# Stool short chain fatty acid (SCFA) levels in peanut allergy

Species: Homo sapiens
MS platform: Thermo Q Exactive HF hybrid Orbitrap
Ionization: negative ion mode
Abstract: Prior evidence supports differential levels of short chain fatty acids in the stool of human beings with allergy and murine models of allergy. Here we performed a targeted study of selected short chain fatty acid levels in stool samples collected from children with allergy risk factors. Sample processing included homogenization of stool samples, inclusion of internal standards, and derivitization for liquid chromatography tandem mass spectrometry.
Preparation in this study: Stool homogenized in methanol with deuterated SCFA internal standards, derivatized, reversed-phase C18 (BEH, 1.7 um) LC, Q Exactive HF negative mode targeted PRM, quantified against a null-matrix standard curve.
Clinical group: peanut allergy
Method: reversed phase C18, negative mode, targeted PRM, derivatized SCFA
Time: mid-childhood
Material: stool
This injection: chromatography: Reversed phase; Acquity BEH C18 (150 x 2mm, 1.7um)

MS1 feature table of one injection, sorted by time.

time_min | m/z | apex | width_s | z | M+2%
4.76 | 389.8918 | 5.1e3 | 3 | - | -
4.76 | 464.8790 | 4.7e3 | 4 | - | -
4.77 | 291.9890 | 5.0e3 | 2 | - | -
4.77 | 277.9369 | 4.8e3 | 5 | - | -
4.77 | 333.9297 | 4.6e3 | 2 | - | -
4.77 | 184.8967 | 6.0e3 | 6 | - | -
4.77 | 169.0499 | 5.7e3 | 15 | - | -
4.77 | 426.8074 | 4.3e3 | 3 | - | -
4.78 | 191.9313 | 9.3e3 | 5 | - | -
4.78 | 157.8716 | 9.0e3 | 2 | - | -
4.78 | 172.9365 | 7.1e3 | 63 | - | -
4.78 | 200.1288 | 6.4e3 | 2 | - | -
4.78 | 385.9394 | 6.2e3 | 10 | - | -
4.78 | 150.9336 | 4.7e3 | 3 | - | -
4.78 | 155.9306 | 5.6e3 | 8 | - | -
4.78 | 248.8910 | 5.4e3 | 3 | - | -
4.78 | 323.8694 | 5.1e3 | 2 | - | -
4.78 | 211.9142 | 5.1e3 | 3 | - | -
4.78 | 159.0848 | 4.0e3 | 3 | - | -
4.79 | 245.8529 | 5.9e3 | 11 | - | -
4.79 | 166.9261 | 6.3e3 | 3 | - | -
4.79 | 210.9622 | 5.7e3 | 3 | - | -
4.79 | 208.9733 | 5.1e3 | 9 | - | -
4.79 | 303.9378 | 4.7e3 | 2 | - | -
4.79 | 154.9457 | 4.6e3 | 3 | - | -
4.80 | 189.8702 | 5.7e3 | 6 | - | -
4.80 | 287.9163 | 4.4e3 | 2 | - | -
4.80 | 230.8999 | 4.4e3 | 4 | - | -
4.80 | 343.8938 | 6.9e3 | 33 | - | -
4.80 | 319.8879 | 5.8e3 | 27 | - | -
4.80 | 257.8579 | 5.8e3 | 5 | - | -
4.80 | 239.8967 | 5.4e3 | 2 | - | -
4.80 | 382.8388 | 4.8e3 | 5 | - | -
4.81 | 201.9320 | 1.1e4 | 88 | - | -
4.81 | 372.9038 | 8.8e3 | 7 | - | -
4.81 | 157.8712 | 8.2e3 | 2 | - | -
4.81 | 263.8896 | 6.0e3 | 18 | - | -
4.81 | 328.8947 | 5.4e3 | 26 | - | -
4.81 | 237.8879 | 5.3e3 | 5 | - | -
4.81 | 210.9496 | 4.4e3 | 5 | - | -
4.81 | 296.8905 | 4.2e3 | 1 | - | -
4.81 | 316.8491 | 4.1e3 | 2 | - | -
4.81 | 181.0158 | 6.1e3 | 17 | - | -
4.81 | 189.0296 | 6.1e3 | 17 | - | -
4.81 | 353.8573 | 5.7e3 | 3 | - | -
4.81 | 161.0448 | 5.6e3 | 10 | - | -
4.81 | 249.0307 | 5.2e3 | 2 | - | -
4.81 | 247.8848 | 4.8e3 | 3 | - | -
4.81 | 341.9659 | 4.6e3 | 2 | - | -
4.81 | 405.8767 | 4.6e3 | 4 | - | -
4.81 | 235.9907 | 1.5e4 | 4 | - | -
4.81 | 213.9183 | 5.6e3 | 7 | - | -
4.82 | 196.9464 | 1.6e4 | 5 | - | -
4.82 | 157.8714 | 1.0e4 | 3 | - | -
4.82 | 228.9601 | 6.6e3 | 63 | - | -
4.82 | 227.0385 | 5.4e3 | 2 | - | -
4.82 | 181.9169 | 4.7e3 | 3 | - | -
4.82 | 327.8596 | 4.2e3 | 2 | - | -
4.82 | 204.9663 | 5.4e3 | 8 | - | -
4.82 | 198.0461 | 5.2e3 | 7 | - | -
4.82 | 289.8904 | 4.5e3 | 3 | - | -
4.82 | 255.9220 | 4.5e3 | 4 | - | -
4.83 | 244.9603 | 6.1e3 | 30 | - | -
4.83 | 401.9259 | 5.2e3 | 12 | - | -
4.83 | 393.8498 | 4.4e3 | 3 | - | -
4.83 | 219.8624 | 4.3e3 | 5 | - | -
4.83 | 379.8398 | 4.2e3 | 3 | - | -
4.83 | 346.8021 | 4.1e3 | 3 | - | -
4.84 | 224.0675 | 2.0e4 | 4 | - | -
4.84 | 187.9339 | 6.6e3 | 22 | - | -
4.84 | 338.0611 | 6.4e3 | 4 | - | -
4.84 | 333.9298 | 4.6e3 | 3 | - | -
4.84 | 166.0138 | 7.0e3 | 38 | - | -
4.84 | 294.9856 | 6.2e3 | 10 | - | -
4.84 | 402.8991 | 4.8e3 | 2 | - | -
4.84 | 255.8819 | 4.5e3 | 6 | - | -
4.84 | 204.8925 | 4.3e3 | 6 | - | -
4.84 | 268.0578 | 1.0e4 | 4 | - | -
4.84 | 154.9457 | 6.6e3 | 3 | - | -
4.84 | 248.8913 | 4.3e3 | 2 | - | -
4.85 | 320.8645 | 5.1e3 | 7 | - | -
4.85 | 398.8870 | 4.8e3 | 4 | - | -
4.85 | 289.8858 | 4.2e3 | 3 | - | -
4.85 | 200.1288 | 5.6e3 | 8 | - | -
4.86 | 276.9223 | 6.4e3 | 31 | - | -
4.86 | 373.9055 | 5.4e3 | 7 | - | -
4.86 | 204.9365 | 5.1e3 | 6 | - | -
4.86 | 489.8715 | 4.9e3 | 2 | - | -
4.86 | 159.0848 | 4.9e3 | 6 | - | -
4.86 | 353.8567 | 6.3e3 | 4 | - | -
4.86 | 280.9196 | 4.8e3 | 6 | - | -
4.86 | 244.8882 | 4.4e3 | 12 | - | -
4.87 | 226.9004 | 7.1e3 | 12 | - | -
4.87 | 251.1149 | 5.7e3 | 2 | - | -
4.87 | 340.8864 | 5.3e3 | 8 | - | -
4.87 | 186.0014 | 5.0e3 | 27 | - | -
4.87 | 289.8905 | 4.5e3 | 2 | - | -
4.87 | 255.9220 | 4.1e3 | 4 | - | -
4.87 | 228.9634 | 9.7e3 | 91 | - | -
4.87 | 207.9841 | 7.6e3 | 13 | - | -
4.87 | 160.9146 | 6.3e3 | 22 | - | -
4.87 | 181.9169 | 5.5e3 | 9 | - | -
4.87 | 230.8998 | 5.4e3 | 11 | - | -
4.87 | 369.9221 | 5.3e3 | 7 | - | -
4.87 | 256.9208 | 4.4e3 | 5 | - | -
4.88 | 196.9464 | 1.7e4 | 3 | - | -
4.88 | 235.9907 | 1.4e4 | 3 | - | -
4.88 | 174.9967 | 7.9e3 | 3 | - | -
4.88 | 181.0157 | 6.4e3 | 17 | - | -
4.88 | 285.9271 | 6.1e3 | 14 | - | -
4.88 | 159.9644 | 5.7e3 | 24 | - | -
4.88 | 249.0301 | 5.5e3 | 17 | - | -
4.88 | 390.8748 | 5.4e3 | 4 | - | -
4.88 | 194.9268 | 4.9e3 | 8 | - | -
4.88 | 389.8918 | 4.9e3 | 8 | - | -
4.88 | 162.8383 | 4.4e3 | 2 | - | -
4.88 | 315.1103 | 1.0e4 | 3 | - | -
4.88 | 237.9075 | 6.0e3 | 17 | - | -
4.88 | 290.8989 | 5.2e3 | 9 | - | -
4.88 | 164.0458 | 4.8e3 | 8 | - | -
4.88 | 357.8576 | 4.6e3 | 2 | - | -
4.88 | 307.8751 | 4.6e3 | 8 | - | -
4.88 | 438.8742 | 4.1e3 | 1 | - | -
4.88 | 227.0385 | 5.5e3 | 2 | - | -
4.88 | 287.9128 | 5.4e3 | 11 | - | -
4.88 | 299.8414 | 5.0e3 | 3 | - | -
4.88 | 163.8966 | 4.3e3 | 2 | - | -
4.88 | 333.8776 | 3.8e3 | 4 | - | -
4.89 | 157.8715 | 1.1e4 | 3 | - | -
4.89 | 180.9230 | 8.8e3 | 28 | - | -
4.89 | 228.9825 | 4.5e3 | 7 | - | -
4.89 | 320.8912 | 4.4e3 | 3 | - | -
4.89 | 347.9425 | 4.4e3 | 2 | - | -
4.89 | 433.8371 | 4.2e3 | 6 | - | -
4.89 | 316.9063 | 1.2e4 | 83 | - | -
4.89 | 209.0758 | 5.1e3 | 7 | - | -
4.89 | 240.1262 | 4.6e3 | 2 | - | -
4.90 | 464.8790 | 5.2e3 | 7 | - | -
4.90 | 249.9420 | 5.0e3 | 6 | - | -
4.90 | 170.8326 | 4.6e3 | 6 | - | -
4.90 | 218.9701 | 5.7e3 | 5 | - | -
4.90 | 189.8701 | 4.7e3 | 4 | - | -
4.90 | 316.8492 | 4.4e3 | 7 | - | -
4.90 | 335.8359 | 3.9e3 | 3 | - | -
4.90 | 159.8686 | 3.9e3 | 3 | - | -
4.91 | 210.9496 | 4.9e3 | 2 | - | -
4.91 | 402.8991 | 4.6e3 | 2 | - | -
4.91 | 160.8412 | 5.2e3 | 8 | - | -
4.91 | 154.9320 | 5.0e3 | 5 | - | -
4.91 | 287.1866 | 4.9e3 | 2 | - | -
4.91 | 295.9055 | 3.9e3 | 6 | - | -
4.92 | 174.9964 | 7.7e3 | 6 | - | -
4.92 | 181.8970 | 5.1e3 | 4 | - | -
4.92 | 296.8905 | 5.0e3 | 3 | - | -
4.92 | 363.8762 | 4.2e3 | 2 | - | -
4.92 | 235.9901 | 1.5e4 | 9 | - | -
4.92 | 216.9092 | 5.7e3 | 15 | - | -
4.92 | 323.8693 | 4.7e3 | 5 | - | -
4.92 | 385.8683 | 4.6e3 | 3 | - | -
4.92 | 259.9098 | 4.4e3 | 5 | - | -
4.92 | 204.9020 | 5.1e3 | 3 | - | -
4.92 | 256.9209 | 4.6e3 | 2 | - | -
4.92 | 353.8562 | 4.5e3 | 4 | - | -
4.92 | 240.8708 | 4.2e3 | 2 | - | -
4.93 | 213.0224 | 5.0e3 | 1 | - | -
4.93 | 289.8905 | 4.8e3 | 5 | - | -
4.93 | 327.8597 | 4.3e3 | 6 | - | -
4.93 | 223.9179 | 4.1e3 | 3 | - | -
4.94 | 198.8849 | 6.0e3 | 14 | - | -
4.94 | 440.8903 | 5.5e3 | 7 | - | -
4.94 | 158.9902 | 3.9e3 | 1 | - | -
4.94 | 174.0014 | 6.5e3 | 48 | - | -
4.94 | 393.8498 | 5.7e3 | 7 | - | -
4.94 | 155.9306 | 3.9e3 | 3 | - | -
4.95 | 196.9465 | 1.7e4 | 7 | - | -
4.95 | 235.8629 | 1.3e4 | 5 | - | -
4.95 | 204.9664 | 4.7e3 | 12 | - | -
4.95 | 252.8835 | 4.6e3 | 6 | - | -
4.95 | 382.8387 | 4.3e3 | 4 | - | -
4.95 | 261.9199 | 4.2e3 | 5 | - | -
4.95 | 157.8716 | 1.0e4 | 5 | - | -
4.95 | 231.8537 | 6.7e3 | 4 | - | -
4.95 | 171.8313 | 6.4e3 | 9 | - | -
4.95 | 278.8535 | 5.7e3 | 9 | - | -
4.95 | 211.0973 | 5.3e3 | 46 | - | -
4.96 | 180.9299 | 7.6e3 | 9 | - | -
4.96 | 365.8895 | 7.1e3 | 6 | - | -
4.96 | 468.8971 | 5.5e3 | 14 | - | -
4.96 | 303.9378 | 4.7e3 | 5 | - | -
4.96 | 339.1003 | 4.3e3 | 3 | - | -
4.96 | 255.8819 | 4.7e3 | 2 | - | -
4.96 | 191.1073 | 6.2e3 | 19 | - | -
4.96 | 316.8749 | 4.1e3 | 3 | - | -
4.97 | 279.0737 | 5.1e3 | 2 | - | -
4.97 | 264.9287 | 5.0e3 | 3 | - | -
4.97 | 210.9622 | 4.6e3 | 12 | - | -
4.97 | 301.0308 | 4.5e3 | 3 | - | -
4.98 | 157.8714 | 9.5e3 | 4 | - | -
4.98 | 213.0224 | 6.1e3 | 2 | - | -
4.98 | 203.0558 | 5.6e3 | 3 | - | -
4.98 | 231.8712 | 4.5e3 | 2 | - | -
4.98 | 208.9733 | 4.5e3 | 4 | - | -
4.98 | 179.0344 | 4.5e3 | 4 | - | -
4.98 | 216.9092 | 4.4e3 | 6 | - | -
4.98 | 259.9098 | 3.9e3 | 4 | - | -
4.99 | 185.9156 | 6.7e3 | 30 | - | -
4.99 | 265.9279 | 5.2e3 | 3 | - | -
4.99 | 325.9067 | 4.2e3 | 3 | - | -
4.99 | 365.8494 | 4.2e3 | 2 | - | -
4.99 | 298.9406 | 6.1e3 | 10 | - | -
4.99 | 184.8955 | 4.7e3 | 12 | - | -
4.99 | 163.8966 | 5.6e3 | 5 | - | -
4.99 | 248.8909 | 4.6e3 | 2 | - | -
4.99 | 218.9701 | 4.6e3 | 5 | - | -
4.99 | 246.1639 | 4.1e3 | 2 | - | -
4.99 | 329.9375 | 4.1e3 | 2 | - | -
4.99 | 240.8707 | 4.0e3 | 3 | - | -
5.00 | 243.1237 | 5.2e3 | 2 | - | -
5.00 | 154.9457 | 4.8e3 | 10 | - | -
5.00 | 189.8701 | 4.7e3 | 3 | - | -
5.00 | 390.8747 | 4.7e3 | 3 | - | -
5.00 | 218.9342 | 4.4e3 | 3 | - | -
5.00 | 406.0873 | 4.1e3 | 2 | - | -
5.01 | 353.8569 | 5.2e3 | 4 | - | -
5.01 | 392.8699 | 4.5e3 | 5 | - | -
5.01 | 405.8768 | 4.5e3 | 3 | - | -
5.01 | 249.9421 | 4.0e3 | 5 | - | -
5.01 | 384.0488 | 9.3e3 | 3 | - | -
5.01 | 154.8977 | 6.9e3 | 52 | - | -
5.01 | 327.8597 | 4.9e3 | 1 | - | -
5.01 | 223.0916 | 4.7e3 | 8 | - | -
5.01 | 181.9313 | 4.4e3 | 8 | - | -
5.01 | 300.9195 | 4.3e3 | 5 | - | -
5.01 | 256.9208 | 4.0e3 | 3 | - | -
5.01 | 159.8860 | 4.0e3 | 2 | - | -
5.02 | 174.9962 | 7.4e3 | 12 | - | -
5.02 | 398.8870 | 5.6e3 | 12 | - | -
5.02 | 323.8692 | 4.2e3 | 3 | - | -
5.02 | 278.8535 | 4.8e3 | 4 | - | -
5.02 | 294.9856 | 4.4e3 | 1 | - | -
5.02 | 469.9134 | 3.9e3 | 3 | - | -
5.03 | 171.8313 | 6.0e3 | 2 | - | -
5.03 | 440.8901 | 5.6e3 | 11 | - | -
5.03 | 227.0384 | 7.5e3 | 5 | - | -
5.03 | 155.9307 | 4.9e3 | 12 | - | -
5.03 | 383.8519 | 4.2e3 | 7 | - | -
5.03 | 237.8879 | 4.2e3 | 1 | - | -
5.04 | 357.0821 | 7.3e3 | 3 | - | -
5.05 | 290.0980 | 7.8e3 | 4 | - | -
5.05 | 286.0758 | 5.5e3 | 2 | - | -
5.05 | 240.8708 | 5.0e3 | 7 | - | -
5.05 | 226.8999 | 5.7e3 | 5 | - | -
5.05 | 363.8762 | 5.5e3 | 4 | - | -
5.05 | 211.9079 | 4.9e3 | 5 | - | -
5.05 | 248.8916 | 4.4e3 | 2 | - | -
5.06 | 360.1054 | 8.5e3 | 6 | - | -
5.06 | 229.1445 | 6.5e3 | 6 | - | -
5.06 | 338.0748 | 5.1e3 | 2 | - | -
5.06 | 316.8877 | 4.5e3 | 10 | - | -
5.06 | 316.8749 | 4.1e3 | 1 | - | -
5.06 | 208.9733 | 4.5e3 | 5 | - | -
5.06 | 198.8944 | 4.5e3 | 2 | - | -
5.06 | 336.8913 | 4.4e3 | 2 | - | -
5.06 | 154.9320 | 4.2e3 | 2 | - | -
5.06 | 159.8686 | 4.1e3 | 5 | - | -
5.06 | 241.9137 | 4.0e3 | 3 | - | -
5.07 | 296.8905 | 5.7e3 | 8 | - | -
5.07 | 323.9095 | 4.4e3 | 5 | - | -
5.07 | 210.9496 | 5.2e3 | 11 | - | -
5.08 | 395.9618 | 5.6e3 | 7 | - | -
5.08 | 195.9067 | 5.4e3 | 9 | - | -
5.08 | 405.8768 | 4.5e3 | 2 | - | -
5.08 | 294.9856 | 4.4e3 | 7 | - | -
5.08 | 402.8992 | 4.4e3 | 8 | - | -
5.08 | 255.9511 | 4.1e3 | 4 | - | -
5.08 | 259.9098 | 3.9e3 | 4 | - | -
5.08 | 213.0225 | 5.2e3 | 4 | - | -
5.08 | 339.1005 | 4.1e3 | 5 | - | -
5.08 | 311.8339 | 3.9e3 | 3 | - | -
5.09 | 182.9767 | 1.1e4 | 89 | - | -
5.09 | 169.0499 | 7.4e3 | 35 | - | -
5.09 | 308.1004 | 5.5e3 | 2 | - | -
5.09 | 189.0296 | 5.2e3 | 5 | - | -
5.09 | 265.9279 | 4.2e3 | 4 | - | -
5.09 | 249.9188 | 4.0e3 | 7 | - | -
5.09 | 196.9465 | 1.5e4 | 6 | - | -
5.09 | 157.8716 | 1.1e4 | 10 | - | -
5.09 | 334.1162 | 5.4e3 | 2 | - | -
5.09 | 158.0144 | 4.7e3 | 5 | - | -
5.09 | 159.0848 | 4.4e3 | 10 | - | -
5.09 | 184.0221 | 3.8e3 | 4 | - | -
5.10 | 157.0862 | 6.2e3 | 10 | - | -
5.10 | 255.8819 | 5.6e3 | 10 | - | -
5.10 | 218.9632 | 5.4e3 | 9 | - | -
5.10 | 389.8918 | 5.2e3 | 6 | - | -
5.10 | 226.8995 | 5.0e3 | 5 | - | -
5.10 | 224.0675 | 4.6e3 | 2 | - | -
5.10 | 333.8777 | 3.9e3 | 4 | - | -
5.10 | 200.1288 | 3.9e3 | 8 | - | -
5.10 | 215.0922 | 6.2e3 | 49 | - | -
5.10 | 320.8912 | 5.1e3 | 10 | - | -
5.11 | 372.9027 | 1.0e4 | 52 | - | -
5.11 | 401.9258 | 5.2e3 | 11 | - | -
5.11 | 255.9220 | 5.2e3 | 12 | - | -
5.11 | 489.8715 | 5.0e3 | 10 | - | -
5.11 | 244.8882 | 4.4e3 | 4 | - | -
5.11 | 249.9347 | 4.1e3 | 2 | - | -
5.11 | 222.8990 | 5.5e3 | 23 | - | -
5.11 | 244.9479 | 5.2e3 | 8 | - | -
5.11 | 264.9095 | 5.0e3 | 11 | - | -
5.11 | 333.8389 | 4.8e3 | 8 | - | -
5.11 | 438.8742 | 4.1e3 | 4 | - | -
5.11 | 160.8413 | 3.9e3 | 7 | - | -
5.12 | 416.8473 | 5.2e3 | 7 | - | -
5.12 | 194.9882 | 5.1e3 | 6 | - | -
5.12 | 246.1641 | 4.8e3 | 2 | - | -
5.12 | 325.9067 | 4.0e3 | 4 | - | -
5.12 | 227.0384 | 6.9e3 | 8 | - | -
5.12 | 248.8908 | 4.8e3 | 5 | - | -
5.12 | 405.8767 | 4.3e3 | 1 | - | -
5.13 | 224.9130 | 5.9e3 | 53 | - | -
5.13 | 210.9622 | 4.4e3 | 5 | - | -
5.13 | 303.9322 | 4.2e3 | 4 | - | -
5.13 | 288.9534 | 4.1e3 | 4 | - | -
5.13 | 154.9457 | 4.0e3 | 4 | - | -
5.14 | 201.0765 | 4.5e3 | 2 | - | -
5.14 | 222.9109 | 1.1e4 | 97 | - | -
5.14 | 226.9002 | 4.9e3 | 3 | - | -
5.14 | 340.8865 | 4.6e3 | 10 | - | -
5.15 | 196.9465 | 1.8e4 | 27 | - | -
5.15 | 308.1368 | 1.1e4 | 2 | - | -
5.15 | 369.9221 | 4.6e3 | 3 | - | -
5.15 | 159.8686 | 4.1e3 | 2 | - | -
5.15 | 166.9261 | 1.2e4 | 9 | - | -
5.15 | 290.8989 | 6.3e3 | 40 | - | -
5.15 | 468.8972 | 6.2e3 | 6 | - | -
5.15 | 237.9076 | 5.9e3 | 7 | - | -
5.15 | 240.9029 | 5.1e3 | 3 | - | -
5.15 | 287.9141 | 4.6e3 | 6 | - | -
5.15 | 316.8750 | 4.2e3 | 4 | - | -
5.15 | 164.0458 | 3.8e3 | 12 | - | -
5.16 | 180.9229 | 9.5e3 | 4 | - | -
5.16 | 175.1161 | 7.6e3 | 4 | - | -
5.16 | 198.0461 | 5.4e3 | 16 | - | -
5.16 | 316.8971 | 5.2e3 | 2 | - | -
5.16 | 187.9338 | 4.4e3 | 2 | - | -
5.16 | 398.8870 | 5.7e3 | 17 | - | -
5.18 | 451.0161 | 6.1e3 | 2 | - | -
5.18 | 389.0252 | 2.4e4 | 4 | - | -
5.18 | 278.9216 | 1.3e4 | 41 | - | -
5.18 | 409.0042 | 1.3e4 | 4 | - | -
5.18 | 476.9921 | 7.7e3 | 3 | - | -
5.18 | 362.0595 | 6.9e3 | 3 | - | -
5.18 | 249.0304 | 5.7e3 | 15 | - | -
5.18 | 354.9754 | 4.9e3 | 2 | - | -
5.18 | 186.1130 | 4.8e3 | 3 | - | -
5.18 | 371.0061 | 1.4e4 | 4 | - | -
5.18 | 235.9904 | 1.2e4 | 2 | - | -
5.18 | 391.0223 | 1.0e4 | 4 | - | -
5.18 | 373.0044 | 7.2e3 | 4 | - | -
5.18 | 465.9601 | 6.8e3 | 3 | - | -
5.18 | 207.9840 | 6.5e3 | 2 | - | -
5.18 | 404.0071 | 5.6e3 | 3 | - | -
5.18 | 173.1177 | 5.5e3 | 20 | - | -
5.18 | 399.9696 | 4.4e3 | 2 | - | -
5.19 | 397.9726 | 1.5e4 | 3 | - | -
5.19 | 378.0689 | 1.3e4 | 3 | - | -
5.19 | 364.9726 | 1.1e4 | 3 | - | -
5.19 | 332.0636 | 9.4e3 | 3 | - | -
5.19 | 457.0128 | 9.3e3 | 3 | - | -
5.19 | 416.0442 | 9.0e3 | 3 | - | -
5.19 | 432.9916 | 8.1e3 | 3 | - | -
5.19 | 400.9490 | 7.6e3 | 2 | - | -
5.19 | 375.0927 | 7.5e3 | 3 | - | -
5.19 | 430.9913 | 6.5e3 | 3 | - | -
5.19 | 429.0433 | 5.1e3 | 2 | - | -
5.19 | 454.0070 | 4.8e3 | 2 | - | -
5.19 | 381.0149 | 2.0e4 | 3 | - | -
5.19 | 461.0245 | 2.0e4 | 3 | - | -
5.19 | 365.0040 | 1.6e4 | 3 | - | -
5.19 | 383.0283 | 1.5e4 | 4 | - | -
5.19 | 288.9007 | 1.3e4 | 27 | - | -
5.19 | 367.0430 | 1.3e4 | 3 | - | -
5.19 | 369.9983 | 1.1e4 | 4 | - | -
5.19 | 363.0039 | 1.0e4 | 3 | - | -
5.19 | 385.9392 | 9.5e3 | 4 | - | -
5.19 | 321.9119 | 7.4e3 | 26 | - | -
5.19 | 387.9440 | 6.5e3 | 4 | - | -
5.19 | 371.9967 | 5.2e3 | 2 | - | -
5.19 | 204.9366 | 5.1e3 | 10 | - | -
5.20 | 396.9540 | 1.9e4 | 3 | - | -
5.20 | 398.9515 | 1.8e4 | 3 | - | -
5.20 | 235.8619 | 1.3e4 | 2 | - | -
5.20 | 383.0378 | 1.2e4 | 4 | - | -
5.20 | 406.0061 | 1.2e4 | 2 | - | -
5.20 | 457.9842 | 1.1e4 | 3 | - | -
5.20 | 157.8713 | 9.0e3 | 2 | - | -
5.20 | 363.9650 | 6.9e3 | 4 | - | -
5.20 | 347.0403 | 6.2e3 | 3 | - | -
5.20 | 334.8809 | 6.0e3 | 26 | - | -
